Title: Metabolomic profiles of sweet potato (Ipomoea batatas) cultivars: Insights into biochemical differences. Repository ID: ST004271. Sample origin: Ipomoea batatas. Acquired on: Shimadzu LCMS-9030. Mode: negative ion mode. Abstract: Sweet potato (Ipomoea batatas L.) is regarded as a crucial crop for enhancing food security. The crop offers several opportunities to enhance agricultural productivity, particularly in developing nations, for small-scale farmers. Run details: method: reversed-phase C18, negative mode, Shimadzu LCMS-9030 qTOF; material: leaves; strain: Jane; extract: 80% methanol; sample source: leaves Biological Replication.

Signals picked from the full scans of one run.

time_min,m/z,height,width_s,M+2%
6.51,555.2899,1.0e3,8,-
6.51,560.0830,3.5e3,6,-
6.51,562.4295,2.3e3,13,-
6.51,560.7814,2.1e3,7,-
6.51,560.6679,1.9e3,4,-
6.51,560.6926,1.7e3,5,-
6.51,561.8969,1.6e3,6,-
6.51,563.4844,1.0e3,11,-
6.51,563.9766,9.6e2,4,-
6.51,625.2996,1.2e3,5,-
6.51,513.4478,1.2e3,1,-
6.51,561.8133,1.2e3,5,-
6.51,562.5823,1.1e3,2,-
6.52,559.6648,2.5e3,2,-
6.52,559.9516,3.5e3,5,-
6.52,277.1614,1.8e3,2,-
6.52,561.5830,1.5e3,4,-
6.52,560.2617,1.3e3,2,-
6.52,563.2420,9.7e2,2,-
6.52,559.6426,1.8e3,2,-
6.52,563.4566,1.3e3,8,-
6.53,562.5000,1.6e3,7,-
6.53,562.5415,1.5e3,3,-
6.53,551.4102,1.4e3,5,-
6.53,565.3237,1.0e3,4,-
6.53,563.0142,9.8e2,7,-
6.53,563.1067,1.1e3,6,-
6.53,560.4218,2.6e3,5,-
6.53,563.0439,9.8e2,12,-
6.54,737.2254,2.1e3,6,-
6.54,988.5788,1.3e3,4,-
6.54,677.2051,1.0e3,6,-
6.54,277.1480,1.5e3,5,-
6.55,791.3696,2.5e3,6,-
6.55,364.2497,3.4e3,6,-
6.55,795.3120,2.8e3,6,-
6.55,559.2552,1.6e3,3,-
6.55,738.2282,1.3e3,4,-
6.55,991.5821,1.2e3,5,-
6.55,809.3283,3.3e3,5,-
6.55,689.2341,2.6e3,6,-
6.56,715.3526,2.8e3,6,-
6.56,542.2511,2.6e3,6,-
6.56,714.3552,2.5e3,6,-
6.56,808.3173,1.2e3,4,-
6.56,549.4226,3.3e3,1,-
6.56,574.1888,1.6e3,6,-
6.56,298.2473,1.4e3,5,-
6.56,560.1711,1.2e3,2,-
6.56,726.3915,1.1e3,5,-
6.56,773.1793,3.4e3,6,-
6.57,535.3136,2.0e3,4,-
6.57,796.3155,1.4e3,5,-
6.57,627.2122,1.2e3,4,-
6.57,559.7053,1.6e3,2,-
6.57,631.3071,1.6e3,6,-
6.57,563.2645,9.8e2,3,-
6.58,560.5716,2.5e3,1,-
6.58,614.2879,1.9e3,8,-
6.58,810.3307,1.7e3,5,-
6.58,648.2627,2.8e3,9,-
6.58,560.4954,2.7e3,1,-
6.58,559.9188,1.9e3,2,-
6.58,775.3543,1.7e3,7,-
6.58,723.5117,1.3e3,4,-
6.58,527.2548,1.1e3,8,-
6.58,295.2281,1.0e3,6,-
6.59,549.4257,3.6e3,2,-
6.59,561.2218,1.1e3,2,-
6.59,608.2281,1.3e3,8,-
6.59,562.5330,1.0e3,4,-
6.59,540.2362,1.4e3,9,-
6.60,559.5863,1.7e3,2,-
6.60,560.2618,1.4e3,3,-
6.60,561.1992,1.3e3,5,-
6.60,437.2316,1.2e3,9,-
6.60,559.6944,2.9e3,4,-
6.60,559.8422,2.8e3,5,-
6.60,611.2396,1.1e3,6,-
6.60,643.2658,1.0e3,5,-
6.61,560.5871,2.4e3,2,-
6.61,559.9704,1.8e3,7,-
6.61,560.1659,2.7e3,4,-
6.62,559.8992,2.8e3,5,-
6.62,559.8816,2.0e3,4,-
6.62,549.4376,2.0e3,3,-
6.62,560.6127,1.9e3,2,-
6.62,277.1553,1.5e3,3,-
6.62,560.6424,1.4e3,2,-
6.62,550.4318,1.4e3,3,-
6.62,551.4107,1.3e3,3,-
6.62,562.1115,1.1e3,3,-
6.62,560.0262,3.1e3,1,-
6.62,559.6194,2.8e3,4,-
6.62,561.1722,1.6e3,5,-
6.62,562.0692,1.4e3,3,-
6.62,560.6675,1.3e3,4,-
6.62,559.7097,9.9e2,2,-
6.62,559.9304,2.9e3,4,-
6.62,339.2541,1.2e3,4,-
6.62,513.4321,1.1e3,2,-
6.62,563.0752,1.0e3,6,-
6.63,627.3014,2.1e3,5,-
6.63,560.1945,2.7e3,4,-
6.63,596.2310,1.6e3,13,-
6.63,559.5670,1.3e3,2,-
6.64,503.2983,3.4e3,5,-
6.64,559.5286,2.7e3,3,-
6.64,249.1497,2.0e3,5,-
6.64,559.2463,1.4e3,2,-
6.64,559.6429,2.5e3,4,-
6.64,429.2054,1.8e3,9,-
6.64,612.2271,1.1e3,12,-
6.64,561.9465,1.9e3,4,-
6.64,561.2300,1.2e3,4,-
6.65,325.2178,1.2e3,3,-
6.65,559.5581,2.0e3,3,-
6.65,551.4035,1.2e3,2,-
6.66,560.5793,1.5e3,3,-
6.66,811.4690,1.0e3,5,-
6.66,577.4148,3.3e3,1,-
6.66,559.6647,1.7e3,2,-
6.66,559.7598,1.3e3,3,-
6.67,560.6453,1.4e3,1,-
6.67,662.2479,1.3e3,1,-
6.67,549.4369,9.4e2,2,-
6.67,560.4608,3.6e3,2,-
6.67,560.1516,1.1e3,1,-
6.67,723.5288,9.5e2,2,-
6.67,593.4065,1.5e3,1,-
6.67,563.4318,1.3e3,2,-
6.68,560.0045,2.0e3,1,-
6.68,560.1236,1.6e3,3,-
6.68,578.2352,1.1e3,2,-
6.68,807.5287,1.1e3,2,-
6.69,293.2123,3.3e3,6,-
6.69,559.5807,1.9e3,1,-
6.69,781.2321,9.7e2,13,-
6.69,635.2311,3.3e3,12,36
6.69,579.8850,1.9e3,1,-
6.69,560.2623,1.0e3,2,-
6.69,579.8657,1.2e3,2,-
6.70,713.2447,3.4e3,14,-
6.70,594.4170,2.3e3,1,-
6.70,560.4402,1.9e3,1,-
6.70,579.0205,3.4e3,13,-
6.70,580.0315,2.4e3,9,-
6.70,579.9412,2.1e3,10,-
6.70,579.5753,1.4e3,4,-
6.70,580.1357,1.4e3,6,-
6.70,732.2066,1.2e3,15,-
6.70,574.9472,1.1e3,1,-
6.70,593.5018,1.0e3,1,-
6.71,560.4706,1.7e3,2,-
6.71,580.9543,1.3e3,3,-
6.71,579.6218,1.2e3,6,-
6.71,577.9720,3.1e3,8,-
6.71,578.7331,2.5e3,12,-
6.71,577.6066,2.3e3,3,-
6.71,579.5089,2.1e3,12,-
6.71,461.2320,1.2e3,16,-
6.72,578.9891,3.4e3,9,-
6.72,594.9885,1.0e3,3,-
6.72,578.6201,2.2e3,8,-
6.72,593.8927,1.4e3,2,-
6.72,581.0040,1.4e3,7,-
6.72,578.5893,2.3e3,9,-
6.72,580.0618,1.7e3,11,-
6.72,580.4749,1.4e3,13,-
6.72,580.5827,1.3e3,7,-
6.73,578.0263,3.6e3,11,-
6.73,578.5638,3.2e3,7,-
6.73,577.7449,3.2e3,8,-
6.73,577.6266,3.1e3,7,-
6.73,594.4022,2.9e3,2,-
6.73,134.8943,2.8e3,14,-
6.73,578.4776,2.6e3,8,-
6.73,579.5424,1.8e3,12,-
6.73,531.3087,1.7e3,6,-
6.73,630.2295,1.4e3,5,-
6.73,593.6032,9.7e2,5,-
6.73,578.8221,3.4e3,12,-
6.73,581.3909,1.1e3,8,-
6.73,581.5120,1.0e3,8,-
6.73,579.8329,2.3e3,2,-
6.73,562.4387,1.6e3,2,-
6.73,593.5480,1.0e3,2,-
6.73,574.7704,1.0e3,3,-
6.74,578.6468,2.3e3,7,-
6.74,580.0021,2.0e3,4,-
6.74,593.5134,1.3e3,1,-
6.74,693.1992,3.5e3,8,-
6.74,629.2285,2.9e3,5,-
6.74,596.2839,2.2e3,10,-
6.74,580.5117,1.3e3,14,-
6.74,136.8914,1.2e3,10,-
6.74,579.7395,1.2e3,10,-
6.75,578.7617,2.6e3,10,-
6.75,597.2890,2.0e3,7,-
6.75,579.8857,1.9e3,2,-
